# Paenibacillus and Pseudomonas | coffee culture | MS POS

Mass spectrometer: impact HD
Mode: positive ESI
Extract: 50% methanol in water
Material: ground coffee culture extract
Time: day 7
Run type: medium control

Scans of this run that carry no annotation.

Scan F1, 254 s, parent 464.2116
mz | 118.0251 | 136.0395 | 165.0234 | 182.0521 | 187.0580 | 188.0607 | 190.0581 | 193.1051 | 195.0594 | 221.1034 | 246.1279 | 255.1284 | 351.2120 | 439.2148 | 462.1897 | 462.2522 | 462.2880 | 464.2132
Relative | 5 | 12 | 5 | 5 | 100 | 13 | 3 | 15 | 3 | 11 | 7 | 12 | 5 | 4 | 3 | 4 | 4 | 34

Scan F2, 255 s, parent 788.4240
mz | 86.0498 | 120.0395 | 173.0626 | 183.1208 | 195.0601 | 211.1155 | 279.1528 | 392.2499 | 505.3364 | 717.3852 | 718.3906 | 785.2933 | 785.3721 | 785.4180 | 786.2715 | 786.3356 | 786.4254 | 788.4232
Relative | 4 | 2 | 1 | 2 | 2 | 1 | 2 | 2 | 2 | 9 | 3 | 2 | 2 | 2 | 1 | 3 | 3 | 100

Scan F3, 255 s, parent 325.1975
mz | 80.9836 | 82.0170 | 136.0764 | 138.0917 | 139.0944 | 174.0616 | 179.0870 | 181.1058 | 214.0622 | 251.1896 | 252.0798 | 268.0782 | 281.1042 | 282.0969 | 297.1998 | 298.2053 | 323.1247 | 323.1641
Relative | 17 | 15 | 11 | 100 | 15 | 11 | 15 | 11 | 13 | 28 | 10 | 11 | 13 | 10 | 56 | 10 | 17 | 10

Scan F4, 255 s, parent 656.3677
mz | 70.0135 | 80.9849 | 86.0487 | 120.0422 | 195.0610 | 229.1308 | 230.1363 | 267.1671 | 281.1313 | 311.1620 | 367.1624 | 428.2077 | 429.2083 | 542.2921 | 653.3196 | 654.2280 | 654.2890 | 654.3403
Relative | 20 | 13 | 18 | 26 | 17 | 100 | 18 | 14 | 70 | 12 | 12 | 15 | 12 | 32 | 25 | 15 | 22 | 23

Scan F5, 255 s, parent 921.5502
mz | 86.0485 | 120.0395 | 136.0395 | 155.0481 | 229.1297 | 267.1870 | 320.1436 | 321.1529 | 354.2281 | 355.2257 | 467.3130 | 468.3186 | 520.2734 | 774.4775 | 775.4814 | 918.4994 | 919.5123 | 921.5525
Relative | 2 | 2 | 1 | 2 | 2 | 3 | 2 | 2 | 2 | 2 | 2 | 4 | 1 | 3 | 2 | 5 | 6 | 100

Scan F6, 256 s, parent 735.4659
mz | 86.0487 | 120.0412 | 211.1190 | 228.1468 | 229.1310 | 233.1063 | 324.1770 | 359.1491 | 509.2941 | 620.3648 | 621.3635 | 622.3791 | 623.3826 | 691.4358 | 732.3399 | 733.3451 | 733.4512 | 735.4663
Relative | 3 | 4 | 3 | 3 | 8 | 3 | 3 | 3 | 3 | 11 | 3 | 14 | 4 | 3 | 3 | 6 | 67 | 100

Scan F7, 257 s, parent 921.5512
mz | 86.0494 | 211.1193 | 229.1290 | 267.1874 | 309.1661 | 320.1463 | 354.2204 | 467.3145 | 468.3217 | 475.2487 | 590.3530 | 608.3669 | 679.4076 | 774.4790 | 775.4754 | 918.4999 | 919.5117 | 921.5502
Relative | 5 | 2 | 3 | 5 | 3 | 2 | 3 | 3 | 3 | 3 | 6 | 2 | 3 | 5 | 3 | 6 | 12 | 100

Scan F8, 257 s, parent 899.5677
mz | 86.0487 | 155.0485 | 216.0765 | 241.1304 | 320.1454 | 326.2302 | 354.2268 | 355.2308 | 397.1770 | 433.2380 | 467.3176 | 468.2180 | 468.3224 | 580.4076 | 581.3060 | 896.4926 | 897.4437 | 897.4835
Relative | 12 | 6 | 14 | 11 | 35 | 15 | 100 | 16 | 8 | 9 | 87 | 12 | 23 | 27 | 10 | 7 | 7 | 7

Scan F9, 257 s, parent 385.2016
mz | 80.9841 | 95.0024 | 138.0188 | 151.0418 | 157.0628 | 167.0849 | 192.0759 | 194.0911 | 195.0616 | 225.1337 | 228.0767 | 237.1376 | 303.1569 | 341.2057 | 366.1558 | 383.1445 | 383.1834 | 385.1983
Relative | 100 | 13 | 10 | 10 | 18 | 12 | 15 | 12 | 11 | 11 | 28 | 31 | 17 | 12 | 10 | 19 | 14 | 24

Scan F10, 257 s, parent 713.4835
mz | 183.0843 | 186.1204 | 198.1207 | 201.0973 | 245.1636 | 254.1302 | 272.1425 | 281.1654 | 297.1638 | 298.1660 | 299.1779 | 380.2448 | 396.2404 | 398.2558 | 467.2831 | 469.2987 | 710.3323 | 711.3213
Relative | 23 | 15 | 23 | 18 | 17 | 16 | 23 | 23 | 100 | 22 | 41 | 27 | 51 | 37 | 26 | 35 | 17 | 18

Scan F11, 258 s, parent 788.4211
mz | 86.0494 | 183.1197 | 185.1011 | 211.1183 | 229.1321 | 277.1381 | 320.1424 | 354.2236 | 411.2659 | 447.2502 | 476.2726 | 527.3076 | 717.3879 | 785.3190 | 785.4233 | 786.3377 | 786.4465 | 788.4218
Relative | 22 | 7 | 7 | 9 | 14 | 7 | 8 | 6 | 8 | 10 | 12 | 6 | 11 | 7 | 15 | 13 | 16 | 100

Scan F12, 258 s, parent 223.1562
mz | 80.9848 | 83.0125 | 96.9953 | 110.0058 | 111.0141 | 112.0153 | 124.0208 | 137.0326 | 138.0413 | 150.0555 | 153.0676 | 154.0711 | 180.0966 | 181.1043 | 183.0611 | 194.1133 | 196.0671 | 223.1570
Relative | 6 | 5 | 8 | 9 | 100 | 12 | 8 | 11 | 19 | 5 | 72 | 7 | 9 | 28 | 7 | 5 | 5 | 35

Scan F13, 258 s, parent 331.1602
mz | 85.0169 | 95.0052 | 105.0272 | 112.0701 | 127.0010 | 151.0439 | 152.0584 | 181.1036 | 182.1065 | 186.0586 | 202.0424 | 203.0588 | 230.0944 | 233.1034 | 245.1065 | 312.2523 | 329.1347 | 329.1722
Relative | 9 | 14 | 15 | 9 | 48 | 9 | 27 | 100 | 18 | 11 | 10 | 9 | 10 | 9 | 8 | 12 | 11 | 22

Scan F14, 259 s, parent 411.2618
mz | 96.0005 | 120.0400 | 151.0412 | 174.0612 | 184.0451 | 190.0557 | 201.0613 | 229.0556 | 274.1324 | 283.0879 | 366.2283 | 367.2231 | 393.1942 | 394.1902 | 409.1635 | 409.2435 | 409.2787 | 411.2638
Relative | 9 | 9 | 5 | 4 | 5 | 4 | 4 | 4 | 7 | 5 | 11 | 6 | 5 | 4 | 16 | 6 | 6 | 100

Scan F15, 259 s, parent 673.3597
mz | 80.9852 | 86.0488 | 120.0408 | 154.0540 | 182.0513 | 195.0579 | 267.1503 | 281.1282 | 295.1515 | 296.1521 | 301.1387 | 329.1354 | 371.1566 | 442.2299 | 670.3270 | 671.3051 | 671.3468 | 673.3586
Relative | 7 | 16 | 21 | 10 | 8 | 10 | 6 | 6 | 20 | 6 | 10 | 8 | 16 | 13 | 20 | 10 | 11 | 100

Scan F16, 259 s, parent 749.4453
mz | 86.0491 | 95.9992 | 120.0402 | 173.0583 | 183.1178 | 235.1216 | 324.2150 | 335.2062 | 352.2087 | 465.3029 | 636.3597 | 637.3641 | 746.3122 | 746.4097 | 747.3580 | 747.3966 | 747.4571 | 749.4491
Relative | 6 | 3 | 3 | 3 | 3 | 12 | 3 | 5 | 7 | 5 | 13 | 4 | 3 | 4 | 4 | 4 | 6 | 100

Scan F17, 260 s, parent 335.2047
mz | 80.9838 | 107.0065 | 163.0534 | 176.0751 | 178.0905 | 187.0593 | 219.0873 | 231.0766 | 232.1131 | 233.1022 | 251.1021 | 252.0816 | 257.0781 | 292.1170 | 293.0860 | 333.1154 | 333.1520 | 335.2063
Relative | 8 | 9 | 8 | 12 | 8 | 10 | 27 | 8 | 8 | 10 | 10 | 11 | 8 | 8 | 9 | 18 | 13 | 100

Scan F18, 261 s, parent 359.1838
mz | 82.0164 | 96.0354 | 121.0611 | 138.0909 | 139.0950 | 172.0812 | 184.1033 | 285.1790 | 331.1883 | 332.1908
Relative | 5 | 4 | 6 | 100 | 12 | 5 | 3 | 13 | 48 | 13

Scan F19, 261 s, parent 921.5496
mz | 211.1909 | 223.1935 | 267.1875 | 268.1903 | 309.1655 | 320.1455 | 380.2828 | 408.2414 | 412.2348 | 483.2779 | 491.2862 | 493.3697 | 590.3546 | 606.4561 | 612.3335 | 774.4737 | 918.5130 | 921.5518
Relative | 8 | 4 | 29 | 4 | 3 | 8 | 3 | 3 | 6 | 7 | 3 | 7 | 3 | 4 | 3 | 3 | 3 | 100

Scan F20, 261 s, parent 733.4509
mz | 731.4729 | 733.4600
Relative | 100 | 21

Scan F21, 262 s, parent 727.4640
mz | 72.0295 | 86.0486 | 157.1001 | 185.0990 | 245.1640 | 295.1479 | 296.1524 | 313.1601 | 314.1637 | 366.2274 | 384.2401 | 394.2243 | 395.2273 | 412.2359 | 413.2387 | 483.2767 | 484.2796 | 596.3651
Relative | 14 | 6 | 10 | 11 | 10 | 22 | 5 | 50 | 10 | 6 | 12 | 69 | 15 | 100 | 23 | 78 | 22 | 6

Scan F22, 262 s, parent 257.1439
mz | 79.0051 | 96.9937 | 103.0104 | 105.0264 | 109.0333 | 123.0152 | 124.0236 | 137.0333 | 138.0403 | 153.0679 | 154.0720 | 184.0458 | 187.0593 | 211.0626 | 228.0981 | 240.0780 | 255.0923 | 257.1446
Relative | 10 | 10 | 15 | 100 | 10 | 19 | 39 | 41 | 9 | 86 | 8 | 9 | 17 | 9 | 8 | 9 | 15 | 66

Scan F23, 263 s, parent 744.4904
mz | 185.0994 | 245.1643 | 295.1493 | 313.1604 | 366.2272 | 384.2373 | 394.2238 | 395.2274 | 412.2357 | 413.2388 | 483.2767 | 484.2808 | 485.2841 | 523.2723 | 590.3506 | 596.3626 | 597.3679 | 636.3578
Relative | 13 | 10 | 11 | 34 | 7 | 11 | 48 | 12 | 90 | 17 | 100 | 30 | 7 | 6 | 7 | 16 | 8 | 50

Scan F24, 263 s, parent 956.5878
mz | 320.1463 | 321.1514 | 327.2107 | 352.2477 | 377.1687 | 409.2237 | 410.2590 | 440.3018 | 465.3382 | 505.3376 | 523.3489 | 646.3788 | 952.5704 | 953.5645 | 954.4052 | 954.4614 | 954.5695 | 956.5864
Relative | 8 | 3 | 3 | 4 | 6 | 3 | 7 | 4 | 5 | 4 | 6 | 8 | 18 | 18 | 3 | 3 | 6 | 100

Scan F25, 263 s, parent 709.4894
mz | 86.0485 | 120.0404 | 173.0621 | 196.1049 | 198.1199 | 229.1307 | 297.1635 | 311.2172 | 312.2201 | 396.2408 | 398.2341 | 399.2377 | 424.3081 | 425.3101 | 467.2805 | 706.2989 | 706.4240 | 707.3979
Relative | 33 | 12 | 28 | 19 | 19 | 14 | 33 | 100 | 22 | 16 | 60 | 13 | 37 | 12 | 12 | 12 | 17 | 10

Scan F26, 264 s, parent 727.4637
mz | 72.0297 | 86.0492 | 157.0995 | 185.0990 | 245.1645 | 295.1479 | 313.1599 | 314.1636 | 384.2397 | 394.2248 | 395.2283 | 398.2346 | 412.2360 | 413.2389 | 416.2105 | 483.2769 | 484.2797 | 596.3652
Relative | 11 | 7 | 10 | 10 | 10 | 20 | 47 | 8 | 11 | 61 | 13 | 7 | 100 | 20 | 7 | 71 | 20 | 6

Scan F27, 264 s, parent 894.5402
mz | 86.0485 | 320.1440 | 327.2145 | 328.2167 | 354.2276 | 440.3072 | 441.3079 | 442.3103 | 467.3163 | 564.3375 | 575.3417 | 635.3726 | 747.4669 | 748.4739 | 749.4733 | 891.4576 | 892.5171 | 894.5408
Relative | 1 | 2 | 2 | 2 | 1 | 1 | 2 | 1 | 1 | 1 | 2 | 1 | 5 | 2 | 1 | 1 | 2 | 100

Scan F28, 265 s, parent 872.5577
mz | 86.0488 | 155.0478 | 214.1182 | 227.1534 | 319.1608 | 320.1458 | 321.1488 | 327.2135 | 328.2173 | 329.2183 | 433.2381 | 440.3053 | 441.3084 | 442.3116 | 553.3942 | 554.3953
Relative | 13 | 6 | 6 | 4 | 6 | 47 | 8 | 100 | 17 | 3 | 7 | 85 | 22 | 4 | 21 | 7

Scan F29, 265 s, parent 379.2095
mz | 80.9844 | 95.0043 | 137.0215 | 153.0677 | 195.0592 | 221.1407 | 266.1161 | 282.0919 | 292.1857 | 293.1887 | 302.1676 | 303.1713 | 376.2504 | 377.1457 | 377.1759 | 377.2160 | 377.2513 | 379.2079
Relative | 20 | 20 | 13 | 35 | 16 | 33 | 30 | 13 | 26 | 26 | 35 | 19 | 47 | 33 | 28 | 18 | 100 | 43

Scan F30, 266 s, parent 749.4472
mz | 86.0494 | 235.1193 | 413.2426 | 523.2686 | 590.3538 | 591.3630 | 618.3482 | 636.3595 | 637.3611 | 638.3637 | 705.4212 | 731.4363 | 745.4586 | 746.3417 | 746.4556 | 747.3828 | 747.4555 | 749.4480
Relative | 1 | 1 | 1 | 2 | 1 | 1 | 1 | 15 | 5 | 1 | 2 | 1 | 1 | 1 | 5 | 1 | 2 | 100

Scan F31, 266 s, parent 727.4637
mz | 72.0296 | 86.0494 | 157.0996 | 173.0616 | 185.1008 | 245.1638 | 295.1479 | 313.1612 | 314.1642 | 325.2002 | 384.2378 | 394.2246 | 395.2281 | 412.2359 | 413.2400 | 439.2929 | 483.2773 | 484.2796
Relative | 12 | 10 | 9 | 7 | 14 | 12 | 19 | 51 | 7 | 8 | 10 | 62 | 15 | 100 | 24 | 9 | 67 | 21

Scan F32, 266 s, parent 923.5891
mz | 196.0689 | 272.1413 | 281.1681 | 309.1653 | 408.2406 | 409.2450 | 491.2823 | 492.2849 | 509.2934 | 510.2960 | 590.3550 | 591.3580 | 608.3665 | 609.3690 | 679.4050 | 680.4080 | 792.4893 | 921.5504
Relative | 15 | 11 | 17 | 56 | 62 | 12 | 89 | 22 | 58 | 17 | 100 | 35 | 42 | 15 | 84 | 30 | 15 | 14

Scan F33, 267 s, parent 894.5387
mz | 86.0485 | 211.1190 | 216.0783 | 320.1450 | 327.2154 | 328.2169 | 352.2473 | 440.3075 | 465.2657 | 521.2614 | 652.3326 | 747.4664 | 748.4703 | 749.4765 | 891.4904 | 892.3749 | 892.5107 | 894.5396
Relative | 2 | 1 | 2 | 3 | 3 | 1 | 1 | 1 | 1 | 1 | 1 | 4 | 2 | 1 | 2 | 1 | 3 | 100

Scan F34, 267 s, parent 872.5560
mz | 86.0487 | 155.0467 | 214.1194 | 227.1524 | 319.1617 | 320.1465 | 321.1497 | 327.2140 | 328.2172 | 412.3065 | 433.2372 | 438.2912 | 440.3055 | 441.3083 | 442.3125 | 553.3953 | 554.3990
Relative | 12 | 7 | 7 | 3 | 4 | 52 | 9 | 100 | 18 | 4 | 8 | 3 | 97 | 25 | 5 | 30 | 10

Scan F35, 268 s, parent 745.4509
mz | 86.0484 | 195.0601 | 313.1619 | 394.2224 | 412.2355 | 421.2357 | 483.2776 | 534.3242 | 545.3651 | 546.3675 | 636.3618 | 688.4260 | 689.4279 | 745.4519
Relative | 1 | 1 | 1 | 1 | 1 | 1 | 1 | 1 | 1 | 1 | 1 | 2 | 1 | 100

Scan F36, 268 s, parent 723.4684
mz | 86.0487 | 173.0608 | 174.0640 | 286.1591 | 297.2003 | 325.1977 | 326.2014 | 394.2237 | 410.2928 | 412.2368 | 438.2893 | 439.2928 | 483.2776 | 551.3795 | 552.3841
Relative | 38 | 42 | 4 | 8 | 15 | 100 | 19 | 4 | 4 | 5 | 73 | 18 | 4 | 9 | 3

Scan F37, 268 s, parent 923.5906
mz | 196.0688 | 272.1412 | 281.1678 | 309.1653 | 310.1694 | 408.2412 | 409.2429 | 491.2820 | 492.2859 | 509.2932 | 510.2967 | 590.3542 | 591.3583 | 608.3661 | 609.3691 | 679.4053 | 680.4093 | 792.4922
Relative | 13 | 10 | 19 | 63 | 10 | 59 | 15 | 94 | 23 | 55 | 16 | 100 | 31 | 43 | 14 | 81 | 31 | 15

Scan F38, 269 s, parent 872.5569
mz | 86.0487 | 155.0476 | 214.1185 | 319.1617 | 320.1453 | 321.1483 | 327.2135 | 328.2178 | 433.2362 | 440.3051 | 441.3088 | 442.3126 | 553.3947 | 554.3984
Relative | 11 | 5 | 6 | 5 | 45 | 8 | 100 | 17 | 8 | 92 | 24 | 4 | 24 | 8

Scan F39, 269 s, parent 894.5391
mz | 86.0494 | 239.1534 | 320.1457 | 321.1478 | 327.2144 | 328.2160 | 352.2461 | 440.3027 | 441.3087 | 442.3112 | 465.3376 | 483.2765 | 554.3956 | 578.4262 | 747.4667 | 748.4704 | 892.5229 | 894.5398
Relative | 1 | 1 | 2 | 1 | 2 | 2 | 2 | 2 | 2 | 1 | 2 | 1 | 1 | 1 | 6 | 2 | 1 | 100

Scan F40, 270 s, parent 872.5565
mz | 86.0487 | 155.0477 | 214.1186 | 320.1456 | 321.1486 | 327.2136 | 328.2173 | 433.2380 | 440.3050 | 441.3093 | 442.3119 | 553.3940 | 554.3970
Relative | 13 | 6 | 7 | 45 | 8 | 100 | 17 | 7 | 80 | 19 | 4 | 20 | 6

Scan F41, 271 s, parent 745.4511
mz | 86.0498 | 95.9999 | 120.0412 | 173.0616 | 195.0612 | 235.1209 | 337.2202 | 348.2175 | 394.2264 | 412.2362 | 437.1888 | 461.3084 | 483.2780 | 636.3591 | 688.4377 | 689.4226 | 743.3476 | 745.4520
Relative | 2 | 2 | 1 | 1 | 1 | 3 | 2 | 2 | 1 | 2 | 3 | 2 | 4 | 2 | 2 | 1 | 1 | 100

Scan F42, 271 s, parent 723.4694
mz | 86.0486 | 173.0609 | 174.0631 | 195.0587 | 199.1531 | 286.1568 | 295.1474 | 297.1988 | 313.1609 | 325.1976 | 326.2014 | 337.2197 | 394.2242 | 412.2346 | 438.2888 | 439.2914 | 483.2750 | 551.3781
Relative | 41 | 39 | 4 | 4 | 4 | 7 | 8 | 16 | 10 | 100 | 21 | 11 | 17 | 16 | 66 | 22 | 8 | 7

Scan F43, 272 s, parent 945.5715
mz | 86.0480 | 320.1453 | 396.2370 | 408.2407 | 439.2414 | 440.3066 | 517.3365 | 590.3560 | 591.3582 | 630.4276 | 631.3092 | 680.4090 | 832.4907 | 833.4875 | 903.5359 | 942.5052 | 943.5353 | 945.5712
Relative | 1 | 2 | 1 | 1 | 1 | 1 | 1 | 1 | 2 | 2 | 1 | 1 | 3 | 1 | 1 | 1 | 1 | 100

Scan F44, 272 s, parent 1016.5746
mz | 406.2237 | 412.2348 | 413.2408 | 483.2772 | 484.2798 | 491.2817 | 505.2974 | 512.3049 | 513.3081 | 588.3411 | 590.3538 | 596.3683 | 597.3678 | 679.4061 | 687.4101 | 776.4620 | 945.5475 | 1016.5754
Relative | 2 | 2 | 1 | 3 | 3 | 2 | 1 | 1 | 1 | 1 | 2 | 1 | 2 | 2 | 1 | 1 | 1 | 100

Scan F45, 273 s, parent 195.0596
mz | 83.0121 | 108.9980 | 110.0291 | 123.0030 | 138.0294 | 139.0323 | 195.0601
Relative | 5 | 3 | 21 | 12 | 100 | 6 | 31

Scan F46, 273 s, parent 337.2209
mz | 80.9852 | 91.0077 | 95.0028 | 150.0949 | 152.1117 | 187.0476 | 212.0779 | 225.0782 | 226.0619 | 253.0705 | 292.0739 | 293.0985 | 294.1409 | 309.2013 | 311.2103 | 319.0758 | 335.1285 | 337.2210
Relative | 5 | 4 | 6 | 7 | 6 | 11 | 5 | 4 | 4 | 5 | 4 | 4 | 5 | 4 | 4 | 4 | 7 | 100

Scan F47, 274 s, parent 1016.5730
mz | 309.1633 | 408.2384 | 412.2357 | 483.2791 | 484.2789 | 491.2810 | 512.3040 | 513.3002 | 584.3454 | 590.3535 | 597.3692 | 665.4239 | 679.4048 | 687.4083 | 945.5364 | 1013.6042 | 1014.6120 | 1016.5741
Relative | 1 | 1 | 2 | 3 | 4 | 2 | 1 | 1 | 1 | 3 | 2 | 1 | 2 | 1 | 1 | 2 | 1 | 100

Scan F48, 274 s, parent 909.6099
mz | 154.0883 | 182.0878 | 295.1843 | 296.1896 | 366.2635 | 394.2598 | 395.2630 | 477.3014 | 478.3057 | 495.3137 | 496.3163 | 576.3737 | 577.3780 | 594.3845 | 595.3884 | 665.4254 | 666.4292 | 778.5131
Relative | 11 | 45 | 80 | 15 | 10 | 67 | 13 | 74 | 22 | 46 | 11 | 100 | 29 | 33 | 11 | 74 | 26 | 16

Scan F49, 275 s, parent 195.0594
mz | 83.0120 | 108.9973 | 110.0288 | 123.0030 | 138.0293 | 139.0320 | 195.0597
Relative | 5 | 4 | 23 | 11 | 100 | 6 | 28

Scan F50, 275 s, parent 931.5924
mz | 182.0872 | 295.1858 | 311.2182 | 377.1710 | 395.2615 | 424.3071 | 477.3032 | 478.3084 | 537.3995 | 576.3729 | 577.3773 | 666.4280 | 667.4313 | 818.5049 | 819.5104 | 928.5632 | 929.5716 | 931.5927
Relative | 1 | 1 | 1 | 1 | 1 | 1 | 1 | 1 | 1 | 1 | 1 | 1 | 1 | 2 | 1 | 1 | 2 | 100

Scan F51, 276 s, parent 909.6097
mz | 182.0878 | 295.1847 | 296.1874 | 311.2177 | 394.2600 | 395.2629 | 424.3085 | 477.3011 | 478.3055 | 495.3137 | 496.3161 | 576.3735 | 577.3776 | 594.3847 | 595.3887 | 665.4247 | 666.4286 | 778.5142
Relative | 47 | 82 | 15 | 12 | 64 | 14 | 12 | 76 | 20 | 47 | 14 | 100 | 30 | 35 | 12 | 77 | 28 | 14

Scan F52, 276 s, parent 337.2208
mz | 80.9848 | 105.0278 | 152.1080 | 164.1140 | 195.0566 | 224.0768 | 225.0885 | 228.1120 | 240.0718 | 240.1078 | 257.1084 | 265.2079 | 270.0937 | 294.1353 | 309.2037 | 311.2196 | 335.1213 | 337.2219
Relative | 29 | 12 | 25 | 12 | 12 | 14 | 12 | 23 | 13 | 11 | 11 | 16 | 13 | 13 | 24 | 38 | 45 | 100

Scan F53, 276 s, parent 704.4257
mz | 72.0289 | 86.0485 | 136.0382 | 137.0426 | 157.0995 | 185.1003 | 245.1645 | 295.1476 | 337.2209 | 361.1992 | 389.1969 | 390.1991 | 394.2244 | 460.2383 | 461.2427 | 465.2668 | 701.3693 | 702.3576
Relative | 6 | 13 | 100 | 10 | 11 | 13 | 11 | 27 | 6 | 7 | 59 | 12 | 54 | 33 | 8 | 24 | 6 | 9

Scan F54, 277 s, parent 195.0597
mz | 83.0119 | 110.0290 | 123.0033 | 138.0293 | 139.0323 | 195.0601
Relative | 5 | 23 | 12 | 100 | 6 | 30

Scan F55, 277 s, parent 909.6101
mz | 154.0887 | 182.0878 | 295.1846 | 296.1876 | 366.2643 | 394.2602 | 395.2639 | 477.3018 | 478.3049 | 495.3136 | 496.3168 | 576.3746 | 577.3782 | 594.3859 | 595.3878 | 665.4257 | 666.4294 | 778.5123
Relative | 8 | 45 | 79 | 14 | 11 | 68 | 15 | 81 | 21 | 51 | 12 | 100 | 32 | 35 | 12 | 82 | 31 | 16

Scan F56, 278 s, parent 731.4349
mz | 324.1731 | 394.2257 | 395.2263 | 407.2189 | 437.2672 | 459.2509 | 505.2592 | 506.2646 | 520.3085 | 572.3413 | 573.3469 | 600.3361 | 618.3479 | 619.3508 | 620.3552 | 731.4360
Relative | 1 | 1 | 1 | 1 | 1 | 1 | 3 | 1 | 1 | 2 | 1 | 1 | 17 | 5 | 1 | 100

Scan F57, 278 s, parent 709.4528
mz | 72.0292 | 86.0483 | 157.0997 | 171.0815 | 183.0836 | 185.1000 | 245.1640 | 254.1282 | 295.1481 | 296.1523 | 366.2260 | 394.2245 | 395.2269 | 396.2298 | 465.2656 | 466.2694 | 578.3510
Relative | 11 | 4 | 8 | 4 | 9 | 8 | 6 | 6 | 72 | 13 | 6 | 100 | 24 | 3 | 42 | 12 | 5

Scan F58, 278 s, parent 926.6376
mz | 86.0486 | 182.0883 | 295.1847 | 325.1980 | 377.1709 | 378.1741 | 394.2606 | 438.2894 | 439.2920 | 477.3021 | 495.3120 | 551.3784 | 576.3749 | 577.3784 | 594.3853 | 665.4249 | 666.4286 | 778.5126
Relative | 14 | 17 | 38 | 53 | 100 | 21 | 40 | 72 | 19 | 46 | 30 | 22 | 72 | 22 | 29 | 79 | 29 | 26

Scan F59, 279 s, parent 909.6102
mz | 154.0887 | 182.0879 | 295.1848 | 296.1872 | 366.2641 | 394.2603 | 395.2638 | 477.3022 | 478.3047 | 495.3132 | 496.3165 | 576.3754 | 577.3773 | 594.3858 | 595.3901 | 665.4258 | 666.4292 | 778.5131
Relative | 9 | 49 | 84 | 15 | 12 | 68 | 16 | 84 | 23 | 52 | 13 | 100 | 32 | 39 | 12 | 85 | 28 | 17

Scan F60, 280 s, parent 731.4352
mz | 86.0487 | 295.1479 | 395.2276 | 437.2637 | 459.2485 | 505.2616 | 506.2593 | 520.3069 | 572.3425 | 573.3405 | 600.3337 | 618.3486 | 619.3519 | 620.3547 | 728.4222 | 729.3940 | 729.4474 | 731.4355
Relative | 1 | 1 | 1 | 2 | 1 | 3 | 1 | 1 | 3 | 1 | 1 | 18 | 5 | 1 | 1 | 1 | 1 | 100
